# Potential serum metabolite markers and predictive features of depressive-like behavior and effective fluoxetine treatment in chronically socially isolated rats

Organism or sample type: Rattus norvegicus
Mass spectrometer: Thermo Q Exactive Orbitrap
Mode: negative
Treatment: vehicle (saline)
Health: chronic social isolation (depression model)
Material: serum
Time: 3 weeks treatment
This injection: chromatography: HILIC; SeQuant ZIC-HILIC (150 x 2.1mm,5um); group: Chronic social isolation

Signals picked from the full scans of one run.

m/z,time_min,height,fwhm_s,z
102.9580,6.66,3.2e4,20,-
117.9300,6.66,3.2e4,23,-
276.0770,6.66,3.2e4,16,-
118.0061,6.66,3.0e4,30,-
126.0209,6.66,3.0e4,43,-
146.0470,6.66,2.9e4,26,-
193.0359,6.66,2.9e4,20,-
182.0468,6.66,2.9e4,23,-
122.0009,6.66,2.6e4,36,-
118.0173,6.66,2.5e4,30,-
180.0345,6.66,2.5e4,23,-
110.0009,6.66,2.5e4,23,-
172.0261,6.66,2.4e4,26,-
79.9565,6.66,2.4e4,16,-
165.9069,6.66,2.4e4,23,-
143.0724,6.66,2.1e4,30,-
165.0315,6.66,2.1e4,33,-
248.9221,6.66,2.1e4,36,-
115.0162,6.66,2.1e4,46,-
152.9874,6.66,1.8e4,23,-
69.0094,6.66,1.8e4,171,-
215.0333,6.71,3.4e5,23,1
222.0809,6.71,3.0e5,13,-
184.0007,6.71,2.6e5,10,-
301.0564,6.71,2.3e5,16,1
792.5552,6.71,2.0e5,10,1
790.5401,6.71,1.9e5,10,1
261.0785,6.71,1.6e5,20,-
300.0393,6.71,1.2e5,16,-
173.0940,6.71,1.2e5,10,-
277.0735,6.71,1.2e5,20,-
764.5238,6.71,1.1e5,16,-
283.1034,6.71,8.4e4,16,-
318.0048,6.71,8.3e4,13,-
806.5351,6.71,8.0e4,13,-
361.1505,6.71,8.0e4,16,-
219.0513,6.71,7.9e4,20,-
262.0931,6.71,7.5e4,10,-
243.0180,6.71,5.9e4,13,-
239.0776,6.71,5.7e4,23,-
221.0671,6.71,5.2e4,16,-
140.0114,6.71,5.2e4,13,-
205.0359,6.71,5.2e4,16,-
754.2933,6.71,4.8e4,23,-
391.0882,6.71,4.7e4,20,-
162.8402,6.71,4.6e4,16,-
218.0672,6.71,4.6e4,20,-
157.0126,6.71,4.5e4,39,-
281.0847,6.71,4.4e4,20,-
821.5914,6.71,4.3e4,10,-
280.0862,6.71,3.5e4,16,-
142.0520,6.71,3.4e4,20,-
69.0346,6.71,3.4e4,20,-
347.0793,6.71,3.3e4,16,-
137.0368,6.71,3.3e4,26,-
671.4663,6.71,3.1e4,33,-
88.0046,6.71,3.0e4,63,-
353.2001,6.71,2.5e4,30,-
105.0241,6.71,2.4e4,16,-
160.0626,6.71,2.3e4,23,-
133.9930,6.71,1.7e4,20,-
205.0723,6.71,1.7e4,23,-
229.0486,6.76,1.9e5,16,-
808.5503,6.76,1.7e5,13,-
71.0139,6.76,1.5e5,20,-
231.0457,6.76,8.2e4,13,-
194.9611,6.76,6.7e4,36,-
197.0132,6.76,6.5e4,16,-
447.0938,6.76,5.5e4,10,-
160.8430,6.76,5.3e4,20,-
175.0619,6.76,4.1e4,30,-
138.0319,6.76,3.9e4,30,-
99.9267,6.76,3.6e4,122,-
85.0299,6.76,3.5e4,26,-
89.0385,6.76,2.6e4,26,-
182.9974,6.82,1.2e5,13,-
193.0723,6.82,1.2e5,20,-
291.0892,6.82,5.7e4,20,-
302.0341,6.82,5.1e4,10,-
256.0674,6.82,5.0e4,13,-
89.0422,6.82,2.5e4,33,-
782.5338,6.82,2.5e4,37,-
232.9319,6.82,1.4e4,23,-
164.0476,6.82,1.3e4,20,-
746.5133,6.88,3.1e5,13,-
778.5763,6.88,2.9e5,13,1
774.5451,6.88,2.8e5,13,-
266.0702,6.88,2.3e5,13,-
203.0376,6.88,2.1e5,17,-
187.0426,6.88,1.9e5,20,1
445.0774,6.88,1.7e5,10,-
776.5602,6.88,1.7e5,10,1
140.9874,6.88,1.6e5,17,-
806.6068,6.88,6.1e4,10,-
219.0322,6.88,5.6e4,17,-
162.0418,6.88,4.9e4,13,-
186.0463,6.88,4.9e4,13,-
326.0880,6.88,3.9e4,13,-
135.0309,6.88,3.8e4,23,-
314.1018,6.88,3.4e4,27,-
217.0528,6.88,2.8e4,13,-
764.5595,6.88,2.8e4,17,-
89.0070,6.88,2.6e4,39,-
238.0758,6.88,2.4e4,13,-
218.0356,6.88,1.4e4,43,-
722.5133,6.93,3.0e5,13,1
341.1201,6.93,2.3e5,17,1
158.0832,6.93,1.7e5,23,1
293.1757,6.93,7.3e4,43,-
132.0760,6.93,1.3e4,33,-
766.5399,6.99,4.5e5,13,1
173.9983,6.99,4.4e5,13,-
883.5345,6.99,3.0e5,17,1
214.9745,6.99,2.6e5,13,-
179.0028,6.99,2.1e5,13,-
428.9590,6.99,1.6e5,13,-
764.5239,6.99,1.2e5,13,-
234.1350,6.99,5.2e4,17,-
284.1382,6.99,5.0e4,20,-
138.0936,6.99,1.6e4,17,-
236.1058,6.99,1.2e4,27,-
738.5084,7.04,2.2e5,13,1
871.5347,7.04,1.7e5,13,1
657.2544,7.04,1.3e5,13,2
752.5570,7.04,1.0e5,20,1
98.3983,7.04,7.1e4,13,-
881.5193,7.04,6.9e4,13,1
254.0725,7.04,4.2e4,37,-
98.5098,7.04,3.0e4,13,-
165.0203,7.04,2.4e4,17,-
313.0931,7.04,2.4e4,17,-
173.9633,7.04,8.1e3,27,-
742.5398,7.10,4.0e5,20,1
332.0445,7.10,1.7e5,10,-
740.5233,7.10,1.2e5,10,1
268.9972,7.10,1.0e5,13,-
276.0545,7.10,9.6e4,17,-
507.2725,7.10,8.9e4,13,-
311.0774,7.10,3.6e4,20,-
509.2883,7.10,3.4e4,13,-
726.5436,7.10,2.5e4,13,1
299.0770,7.10,2.3e4,13,-
530.2789,7.10,2.3e4,20,-
125.0255,7.10,1.2e4,26,-
263.0230,7.15,3.2e5,17,1
714.5087,7.15,3.0e5,13,-
762.5090,7.15,1.0e5,20,1
716.5228,7.15,8.3e4,13,-
246.1097,7.15,6.8e4,13,-
847.5344,7.15,5.4e4,17,1
124.0086,7.15,3.5e4,13,-
728.5595,7.15,3.1e4,13,-
316.1169,7.15,2.5e4,13,-
752.5245,7.15,2.1e4,23,-
756.5922,7.15,2.1e4,10,-
270.0465,7.15,1.5e4,43,-
780.5556,7.15,1.3e4,23,-
118.0523,7.15,1.2e4,26,-
277.1556,7.21,9.4e4,10,-
195.0516,7.21,9.2e4,27,-
873.5125,7.21,9.0e4,17,1
294.0651,7.21,7.6e4,20,-
89.0154,7.21,7.1e4,20,-
807.5029,7.21,4.9e4,13,-
282.9722,7.21,3.2e4,20,-
283.0781,7.21,3.2e4,26,-
877.5446,7.21,2.6e4,16,-
214.9844,7.21,2.5e4,13,-
325.0929,7.21,2.4e4,13,-
212.0417,7.21,2.0e4,36,-
171.9480,7.21,1.9e4,37,-
132.0678,7.21,1.7e4,36,-
118.0606,7.21,1.1e4,30,-
209.0953,7.26,2.1e5,20,1
233.0127,7.26,7.0e4,10,-
169.0185,7.26,6.5e4,16,-
290.0339,7.26,4.8e4,10,-
280.9752,7.26,4.3e4,20,-
322.0959,7.26,2.9e4,36,-
185.0229,7.26,2.6e4,17,-
809.5176,7.26,2.4e4,13,-
202.0728,7.26,1.2e4,23,-
310.0965,7.32,5.1e5,20,1
119.0362,7.32,3.5e5,30,-
220.9841,7.32,2.9e5,13,2
248.0800,7.32,2.3e5,17,2
94.9816,7.32,2.1e5,13,-
249.0074,7.32,1.7e5,13,-
252.0548,7.32,1.3e5,13,-
497.1670,7.32,1.2e5,17,-
316.1099,7.32,1.2e5,17,-
377.0700,7.32,8.6e4,17,-
262.0931,7.32,7.0e4,20,-
373.0918,7.32,6.7e4,16,-
190.0552,7.32,5.1e4,13,-
115.0221,7.32,3.7e4,30,-
137.0368,7.32,2.5e4,30,-
255.0879,7.32,2.2e4,20,-
221.9819,7.32,1.9e4,13,-
175.0733,7.32,1.8e4,46,-
